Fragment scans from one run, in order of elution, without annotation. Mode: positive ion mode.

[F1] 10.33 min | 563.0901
strong [40-100%]: [563.0897]
medium [10-40%]: [123.0417,359.1454]
weak [0-10%]: [197.0796,201.0884,95.0857,269.1940,99.0443]

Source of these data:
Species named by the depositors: Coral
Mass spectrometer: Q Exactive
Study: Coral Organelles
